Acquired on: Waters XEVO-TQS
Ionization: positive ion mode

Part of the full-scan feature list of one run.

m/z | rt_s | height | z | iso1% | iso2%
218.658 | 344 | 1.1e7 | - | - | -
219.490 | 344 | 1.0e7 | - | - | -
233.962 | 344 | 8.8e6 | - | - | -
219.554 | 344 | 8.7e6 | - | - | -
218.722 | 344 | 8.4e6 | - | - | -
234.282 | 344 | 6.5e6 | - | - | -
193.620 | 344 | 4.1e6 | - | - | -
128.686 | 344 | 4.0e6 | - | - | -
221.796 | 344 | 3.6e6 | - | - | -
144.888 | 346 | 5.9e7 | - | - | -
144.952 | 346 | 5.9e7 | - | - | -
144.760 | 346 | 5.8e7 | - | - | -
147.194 | 346 | 2.5e7 | - | - | -
145.336 | 346 | 2.3e7 | - | - | -
99.868 | 346 | 1.6e7 | - | - | -
100.188 | 346 | 1.4e7 | - | - | -
99.676 | 346 | 1.1e7 | - | - | -
178.060 | 346 | 1.1e7 | - | - | -
100.380 | 346 | 7.3e6 | - | - | -
235.499 | 346 | 7.1e6 | - | - | -
74.187 | 346 | 6.6e6 | - | - | -
217.121 | 346 | 6.1e6 | - | - | -
216.865 | 346 | 5.3e6 | - | - | -
129.071 | 346 | 5.0e6 | - | - | -
145.849 | 346 | 5.0e6 | - | - | -
239.149 | 346 | 4.5e6 | - | - | -
235.307 | 346 | 4.2e6 | - | - | -
170.759 | 346 | 4.0e6 | - | - | -
252.083 | 346 | 3.8e6 | - | - | -
144.632 | 348 | 5.5e7 | - | - | -
144.504 | 348 | 4.1e7 | - | - | -
146.809 | 348 | 2.7e7 | - | - | -
146.617 | 348 | 2.5e7 | - | - | -
146.489 | 348 | 2.0e7 | - | - | -
100.060 | 348 | 1.5e7 | - | - | -
144.376 | 348 | 1.5e7 | - | - | -
145.400 | 348 | 1.4e7 | - | - | -
128.750 | 348 | 5.0e6 | - | - | -
118.056 | 348 | 4.7e6 | - | - | -
68.616 | 348 | 4.3e6 | - | - | -
171.208 | 348 | 4.1e6 | - | - | -
129.135 | 348 | 3.5e6 | - | - | -
114.149 | 348 | 3.0e6 | - | - | -
99.740 | 350 | 1.3e7 | - | - | -
177.996 | 350 | 9.9e6 | - | - | -
233.578 | 350 | 7.1e6 | - | - | -
233.514 | 350 | 6.4e6 | - | - | -
235.435 | 350 | 5.5e6 | - | - | -
146.041 | 350 | 5.3e6 | - | - | -
145.465 | 350 | 5.2e6 | - | - | -
68.872 | 350 | 5.2e6 | - | - | -
69.064 | 350 | 4.7e6 | - | - | -
88.020 | 350 | 4.1e6 | - | - | -
178.188 | 352 | 1.2e7 | - | - | -
177.931 | 352 | 9.2e6 | - | - | -
178.252 | 352 | 9.2e6 | - | - | -
217.057 | 352 | 6.7e6 | - | - | -
279.553 | 352 | 6.7e6 | - | - | -
238.893 | 352 | 6.1e6 | - | - | -
216.801 | 352 | 4.8e6 | - | - | -
145.913 | 352 | 4.2e6 | - | - | -
177.547 | 352 | 4.0e6 | - | - | -
117.736 | 352 | 3.8e6 | - | - | -
179.917 | 352 | 2.9e6 | - | - | -
145.016 | 354 | 6.3e7 | - | - | -
145.144 | 354 | 5.6e7 | - | - | -
278.849 | 354 | 2.4e7 | - | - | -
329.497 | 354 | 1.5e7 | - | - | -
329.625 | 354 | 1.2e7 | - | - | -
279.489 | 354 | 9.7e6 | - | - | -
216.993 | 354 | 7.2e6 | - | - | -
280.065 | 354 | 6.2e6 | - | - | -
217.185 | 354 | 5.5e6 | - | - | -
330.201 | 354 | 5.4e6 | - | - | -
280.129 | 354 | 5.3e6 | - | - | -
239.213 | 354 | 5.3e6 | - | - | -
217.313 | 354 | 5.1e6 | - | - | -
329.753 | 354 | 5.1e6 | - | - | -
330.009 | 354 | 5.1e6 | - | - | -
170.823 | 354 | 4.8e6 | - | - | -
171.272 | 354 | 4.7e6 | - | - | -
252.276 | 354 | 4.3e6 | - | - | -
297.226 | 354 | 3.8e6 | - | - | -
128.814 | 354 | 3.8e6 | - | - | -
216.673 | 354 | 3.7e6 | - | - | -
145.977 | 354 | 3.4e6 | - | - | -
146.553 | 356 | 2.4e7 | - | - | -
329.369 | 356 | 1.6e7 | - | - | -
329.177 | 356 | 1.6e7 | - | - | -
329.433 | 356 | 1.5e7 | - | - | -
99.932 | 356 | 1.4e7 | - | - | -
329.561 | 356 | 1.1e7 | - | - | -
233.706 | 356 | 8.2e6 | - | - | -
147.386 | 356 | 7.9e6 | - | - | -
251.891 | 356 | 6.4e6 | - | - | -
251.699 | 356 | 5.9e6 | - | - | -
363.112 | 356 | 5.1e6 | - | - | -
55.743 | 356 | 4.9e6 | - | - | -
217.441 | 356 | 3.4e6 | - | - | -
114.277 | 356 | 3.4e6 | - | - | -
